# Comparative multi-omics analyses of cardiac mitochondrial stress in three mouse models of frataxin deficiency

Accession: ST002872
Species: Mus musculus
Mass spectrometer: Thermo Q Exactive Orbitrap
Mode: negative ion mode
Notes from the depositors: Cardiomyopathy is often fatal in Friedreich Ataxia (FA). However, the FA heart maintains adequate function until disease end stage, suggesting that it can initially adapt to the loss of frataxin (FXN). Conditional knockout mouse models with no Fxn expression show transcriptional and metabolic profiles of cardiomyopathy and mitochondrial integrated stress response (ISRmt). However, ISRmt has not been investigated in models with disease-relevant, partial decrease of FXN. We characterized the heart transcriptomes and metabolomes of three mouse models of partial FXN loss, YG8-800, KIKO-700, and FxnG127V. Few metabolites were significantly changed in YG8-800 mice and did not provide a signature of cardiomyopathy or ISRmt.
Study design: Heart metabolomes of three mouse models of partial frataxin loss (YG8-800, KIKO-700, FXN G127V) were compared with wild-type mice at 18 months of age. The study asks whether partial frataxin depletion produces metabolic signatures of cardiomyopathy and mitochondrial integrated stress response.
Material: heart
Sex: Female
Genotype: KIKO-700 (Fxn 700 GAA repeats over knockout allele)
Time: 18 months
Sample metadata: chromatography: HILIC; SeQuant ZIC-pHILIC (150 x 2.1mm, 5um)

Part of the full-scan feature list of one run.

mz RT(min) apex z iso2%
264.942 14.53 9.1e4 - -
195.927 14.53 7.0e4 - -
168.981 14.53 4.9e4 - -
320.977 14.53 4.2e4 - -
372.040 14.53 2.9e4 - -
218.944 14.53 2.9e4 - -
97.959 14.53 2.9e4 - -
187.025 14.53 1.5e4 - -
292.905 14.53 1.4e4 - -
129.970 14.53 1.3e4 - -
232.010 14.55 1.6e5 1 -
288.987 14.55 3.6e4 - -
238.891 14.55 3.6e4 - -
314.877 14.55 2.9e4 - -
135.895 14.55 1.7e4 - -
127.076 14.55 1.4e4 - -
161.010 14.55 1.3e4 - -
135.031 14.58 8.6e4 - -
604.069 14.58 3.8e4 - -
176.917 14.58 3.5e4 - -
259.839 14.58 2.7e4 - -
272.914 14.58 2.3e4 - -
477.945 14.58 1.9e4 - -
575.913 14.58 1.7e4 - -
298.024 14.58 1.4e4 - -
268.974 14.58 1.4e4 - -
304.924 14.58 1.3e4 - -
433.983 14.60 1.4e5 1 9
167.504 14.60 1.3e5 - -
455.963 14.60 7.3e4 - -
178.963 14.60 6.5e4 - -
336.868 14.60 4.7e4 - -
336.858 14.60 4.5e4 - -
118.942 14.60 4.5e4 - -
160.025 14.60 3.6e4 - -
553.931 14.60 3.1e4 - -
252.942 14.60 1.7e4 - -
232.883 14.60 1.7e4 - -
112.987 14.60 1.6e4 - -
256.236 14.60 1.4e4 - -
357.998 14.62 9.2e4 - -
131.082 14.62 8.9e4 - -
96.957 14.62 1.8e4 - -
673.039 14.62 1.5e4 - -
185.057 14.62 1.4e4 - -
312.894 14.62 1.3e4 - -
200.945 14.64 5.9e4 - -
238.901 14.64 4.4e4 - -
252.915 14.64 2.7e4 - -
150.042 14.64 2.1e4 - -
181.938 14.64 2.0e4 - -
390.525 14.64 1.7e4 - -
154.919 14.64 1.5e4 - -
204.989 14.64 1.2e4 - -
103.004 14.69 9.1e4 - -
254.982 14.69 7.7e4 - -
270.925 14.69 4.2e4 - -
116.983 14.69 4.1e4 - -
230.997 14.69 3.2e4 - -
200.961 14.69 3.1e4 - -
118.041 14.69 2.6e4 - -
380.543 14.69 2.0e4 - -
158.950 14.69 1.9e4 - -
144.045 14.69 1.6e4 - -
195.041 14.69 1.4e4 - -
440.001 14.69 1.3e4 - -
136.991 14.69 1.3e4 - -
343.050 14.71 2.2e4 - -
274.872 14.71 1.6e4 - -
170.997 14.71 1.5e4 - -
231.006 14.71 1.5e4 - -
687.106 14.71 1.4e4 - -
200.056 14.71 1.2e4 - -
336.878 14.73 2.6e4 - -
191.046 14.73 1.4e4 - -
195.906 14.75 2.7e4 - -
272.883 14.75 2.2e4 - -
354.043 14.75 2.1e4 - -
546.075 14.75 1.6e4 - -
159.114 14.80 1.0e5 - -
176.936 14.80 4.0e4 - -
150.001 14.80 2.9e4 - -
117.024 14.80 1.4e4 - -
325.071 14.82 1.9e4 - -
314.905 14.87 2.7e4 - -
181.947 14.87 2.2e4 - -
170.082 14.87 1.3e4 - -
216.928 14.89 8.2e4 - -
298.931 14.89 3.7e4 - -
177.019 14.91 4.0e4 - -
243.062 14.91 1.3e4 - -
100.012 14.91 1.3e4 - -
191.009 14.94 3.4e4 - -
276.940 14.94 2.1e4 - -
162.056 14.94 1.8e4 - -
206.046 14.94 1.6e4 - -
219.007 14.94 1.4e4 - -
270.102 14.96 6.5e4 - -
336.887 14.96 2.4e4 - -
238.981 14.98 2.1e4 - -
191.027 15.00 5.3e4 - -
358.054 15.00 1.7e4 - -
190.948 15.00 1.6e4 - -
173.118 15.00 1.4e4 - -
118.030 15.00 1.4e4 - -
253.093 15.00 1.3e4 - -
174.012 15.03 7.8e4 1 -
114.936 15.03 4.8e4 - -
179.045 15.03 4.8e4 - -
372.970 15.03 2.1e4 - -
168.999 15.03 1.6e4 - -
166.062 15.03 1.3e4 - -
294.993 15.05 1.2e5 - -
310.966 15.05 1.9e4 - -
358.943 15.05 1.4e4 - -
122.061 15.05 1.3e4 - -
213.002 15.07 5.8e4 - -
310.978 15.07 5.6e4 - -
273.010 15.07 5.2e4 1 -
295.004 15.07 4.0e4 - -
332.960 15.07 3.6e4 - -
293.997 15.07 3.1e4 - -
288.988 15.07 2.2e4 - -
273.022 15.07 1.9e4 - -
157.025 15.07 1.6e4 - -
142.996 15.07 1.5e4 - -
207.009 15.07 1.5e4 - -
312.955 15.07 1.3e4 - -
117.016 15.07 1.3e4 - -
191.013 15.09 5.0e4 - -
191.034 15.09 2.5e4 - -
177.048 15.09 2.4e4 - -
304.061 15.11 9.8e4 - -
190.950 15.11 2.1e4 - -
232.988 15.11 1.4e4 - -
342.143 15.11 1.4e4 - -
304.188 15.14 8.6e4 1 -
114.936 15.14 5.2e4 - -
230.151 15.16 3.6e4 - -
88.012 15.18 2.2e4 - -
327.114 15.18 1.6e4 - -
195.041 15.18 1.5e4 - -
193.062 15.20 1.3e4 - -
175.025 15.23 2.9e4 - -
177.048 15.23 2.3e4 - -
128.040 15.23 2.0e4 - -
205.071 15.23 1.3e4 - -
444.069 15.25 1.3e4 - -
422.087 15.27 8.9e4 1 -
100.986 15.27 1.3e4 - -
205.025 15.29 1.4e4 - -
125.900 15.29 1.3e4 - -
119.038 15.32 1.7e4 - -
191.046 15.32 1.6e4 - -
140.072 15.32 1.5e4 - -
132.057 15.32 1.3e4 - -
484.048 15.36 5.0e4 - -
132.868 15.39 1.8e4 - -
485.199 15.39 1.6e4 - -
203.023 15.41 4.3e4 - -
150.001 15.41 2.7e4 - -
364.961 15.41 1.9e4 - -
394.906 15.41 1.4e4 - -
365.031 15.41 1.3e4 - -
312.903 15.43 1.5e4 - -
186.041 15.45 1.3e4 - -
154.965 15.48 8.3e4 - -
323.146 15.48 2.4e4 - -
381.009 15.48 1.7e4 - -
260.964 15.48 1.5e4 - -
116.983 15.52 5.9e4 - -
114.936 15.52 4.6e4 - -
177.032 15.54 3.1e4 - -
153.067 15.54 1.9e4 - -
117.015 15.54 1.6e4 - -
206.004 15.54 1.4e4 - -
132.982 15.57 2.0e4 - -
112.987 15.57 1.8e4 - -
128.072 15.57 1.4e4 - -
83.014 15.61 1.3e4 - -
141.011 15.61 1.3e4 - -
253.093 15.61 1.2e4 - -
140.072 15.66 1.6e4 - -
97.041 15.66 1.5e4 - -
156.925 15.68 1.5e4 - -
154.928 15.70 4.3e4 - -
149.989 15.70 1.6e4 - -
156.005 15.72 5.6e4 - -
98.967 15.72 3.7e4 - -
136.015 15.72 1.4e4 - -
385.090 15.72 1.4e4 - -
256.236 15.72 1.3e4 - -
347.060 15.75 3.2e4 - -
303.088 15.75 2.2e4 - -
114.030 15.75 1.8e4 - -
338.988 15.75 1.5e4 - -
265.057 15.77 7.4e4 - -
117.024 15.77 1.3e4 - -
203.057 15.79 3.7e4 - -
313.186 15.79 2.7e4 - -
230.076 15.79 2.1e4 - -
309.104 15.79 1.9e4 - -
167.021 15.79 1.3e4 - -
227.101 15.81 9.7e4 - -
137.986 15.81 2.4e4 - -
385.016 15.81 2.1e4 - -
169.098 15.81 1.9e4 - -
135.031 15.84 6.5e4 - -
579.026 15.84 4.2e4 - -
128.031 15.84 1.6e4 - -
237.124 15.86 3.5e4 - -
177.032 15.86 2.7e4 - -
238.870 15.86 2.1e4 - -
162.893 15.86 1.9e4 - -
170.997 15.86 1.6e4 - -
210.931 15.86 1.4e4 - -
287.110 15.86 1.4e4 - -
240.871 15.88 3.6e4 - -
289.010 15.88 1.9e4 - -
242.873 15.88 1.5e4 - -
408.891 15.88 1.5e4 - -
146.095 15.88 1.5e4 - -
208.934 15.90 3.3e4 - -
136.991 15.90 1.3e4 - -
150.001 15.93 2.5e4 - -
111.045 15.93 1.9e4 - -
166.062 15.93 1.4e4 - -
114.030 15.95 1.6e4 - -
239.871 15.97 1.3e4 - -
236.870 15.97 1.3e4 - -
204.030 15.99 1.9e4 - -
160.893 15.99 1.4e4 - -
258.992 15.99 1.3e4 - -
235.953 16.02 3.3e4 - -
237.871 16.02 2.0e4 - -
138.028 16.02 1.9e4 - -
234.872 16.04 2.0e4 - -
291.027 16.06 3.5e4 - -
174.992 16.08 5.4e4 - -
135.056 16.08 1.7e4 - -
113.061 16.11 2.6e4 - -
183.066 16.11 1.2e4 - -
150.001 16.15 2.5e4 - -
135.020 16.15 2.3e4 - -
112.987 16.15 1.5e4 - -
138.039 16.15 1.4e4 - -
186.041 16.19 1.3e4 - -
208.054 16.19 1.3e4 - -
231.063 16.22 3.2e4 - -
277.089 16.22 1.3e4 - -
293.063 16.24 5.4e4 - -
176.035 16.24 4.3e4 - -
177.032 16.24 2.8e4 - -
347.216 16.26 1.5e4 - -
156.078 16.26 1.4e4 - -
195.086 16.26 1.3e4 - -
131.082 16.28 1.3e5 - -
271.081 16.28 5.9e4 - -
375.066 16.28 2.6e4 - -
209.081 16.28 2.4e4 - -
174.102 16.28 2.2e4 - -
391.040 16.28 1.8e4 - -
337.110 16.31 4.0e4 - -
258.082 16.31 2.0e4 - -
331.094 16.31 1.9e4 - -
369.198 16.31 1.8e4 - -
158.127 16.31 1.3e4 - -
125.044 16.35 1.9e4 - -
119.031 16.35 1.6e4 - -
89.046 16.35 1.4e4 - -
150.001 16.37 2.7e4 - -
256.111 16.37 1.7e4 - -
135.031 16.40 6.0e4 - -
158.939 16.40 1.4e4 - -
106.041 16.42 1.5e4 - -
192.911 16.44 4.9e4 - -
150.001 16.46 2.7e4 - -
192.103 16.46 1.3e4 - -
135.031 16.48 6.4e4 - -
89.027 16.48 3.0e4 - -
143.054 16.48 1.4e4 - -
118.927 16.51 3.8e4 - -
92.034 16.51 1.7e4 - -
173.118 16.51 1.4e4 - -
118.030 16.53 1.8e4 - -
195.906 16.55 1.5e5 - -
218.006 16.55 2.5e4 - -
199.097 16.55 1.3e4 - -
122.036 16.57 1.5e4 - -
312.903 16.57 1.3e4 - -
272.883 16.60 1.0e5 - -
196.903 16.60 3.7e4 - -
260.963 16.60 1.5e4 - -
231.006 16.60 1.4e4 - -
273.883 16.62 2.5e4 - -
190.051 16.62 1.8e4 - -
391.533 16.62 1.8e4 - -
193.050 16.62 1.7e4 - -
176.981 16.62 1.3e4 - -
156.925 16.62 1.2e4 - -
135.895 16.64 1.3e5 - -
171.006 16.64 1.2e5 - -
166.018 16.64 1.0e5 - -
162.982 16.64 8.8e4 - -
168.005 16.64 8.4e4 - -
174.041 16.64 8.0e4 - -
114.936 16.64 5.2e4 - -
149.024 16.64 5.1e4 - -
137.892 16.64 4.0e4 - -
218.103 16.64 3.7e4 - -
177.032 16.64 3.0e4 - -
196.895 16.64 2.7e4 - -
128.030 16.64 2.7e4 - -
168.989 16.64 2.5e4 - -
128.031 16.64 2.5e4 - -
239.140 16.64 2.4e4 - -
176.046 16.64 1.9e4 - -
149.989 16.64 1.9e4 - -
244.985 16.64 1.8e4 - -
171.030 16.64 1.6e4 - -
327.114 16.64 1.5e4 - -
193.062 16.64 1.3e4 - -
212.065 16.66 3.3e4 - -
151.026 16.66 3.2e4 - -
196.984 16.66 2.5e4 - -
114.002 16.66 1.6e4 - -
161.913 16.66 1.4e4 - -
202.026 16.69 2.9e4 - -
162.077 16.69 2.0e4 - -
171.041 16.69 1.7e4 - -
123.056 16.71 6.5e4 - -
120.035 16.71 3.2e4 - -
150.001 16.71 2.7e4 - -
105.038 16.71 1.8e4 - -
243.062 16.71 1.5e4 - -
196.910 16.71 1.4e4 - -
135.031 16.73 6.3e4 - -
134.897 16.73 2.4e4 - -
216.854 16.73 1.7e4 - -
197.045 16.73 1.4e4 - -
181.947 16.73 1.3e4 - -
168.041 16.75 1.4e4 - -
152.046 16.77 3.6e4 - -
276.941 16.77 1.8e4 - -
328.925 16.82 3.7e4 - -
177.032 16.82 2.6e4 - -
112.987 16.82 1.6e4 - -
128.031 16.84 1.5e4 - -
122.061 16.84 1.4e4 - -
256.991 16.86 4.6e4 - -
119.025 16.86 1.7e4 - -
138.039 16.86 1.3e4 - -
132.057 16.86 1.3e4 - -
135.031 16.91 5.9e4 - -
154.993 16.91 1.7e4 - -
192.958 16.96 1.5e4 - -
207.009 16.98 1.9e4 - -
137.044 16.98 1.4e4 - -
121.031 17.00 9.3e4 - -
158.950 17.00 1.3e4 - -
201.113 17.00 1.3e4 - -
292.958 17.02 3.4e4 - -
372.014 17.02 1.7e4 - -
299.007 17.05 5.6e4 - -
391.021 17.05 4.4e4 - -
214.981 17.05 3.4e4 - -
250.948 17.05 2.5e4 - -
406.902 17.05 2.1e4 - -
394.906 17.05 1.8e4 - -
358.943 17.05 1.6e4 - -
150.001 17.07 2.4e4 - -
124.004 17.09 9.1e4 - -
219.007 17.09 1.8e4 - -
177.055 17.12 1.4e4 - -
175.051 17.14 1.9e4 - -
197.057 17.14 1.4e4 - -
159.041 17.14 1.4e4 - -
94.030 17.16 6.5e4 - -
154.051 17.16 5.0e4 - -
261.017 17.21 2.4e4 - -
334.969 17.21 1.5e4 - -
342.966 17.21 1.3e4 - -
198.931 17.21 1.3e4 - -
374.961 17.21 1.3e4 - -
117.929 17.23 1.5e5 - -
114.934 17.23 7.1e4 - -
283.028 17.23 4.2e4 - -
128.031 17.23 1.7e4 - -
149.036 17.25 2.0e4 - -
141.023 17.25 1.7e4 - -
202.987 17.25 1.5e4 - -
200.955 17.25 1.3e4 - -
114.030 17.27 1.5e4 - -
165.056 17.30 2.1e4 - -
153.067 17.30 1.7e4 - -
115.023 17.30 1.5e4 - -
263.035 17.32 6.4e4 - -
163.040 17.32 4.4e4 - -
169.050 17.32 2.4e4 - -
365.031 17.32 2.2e4 - -
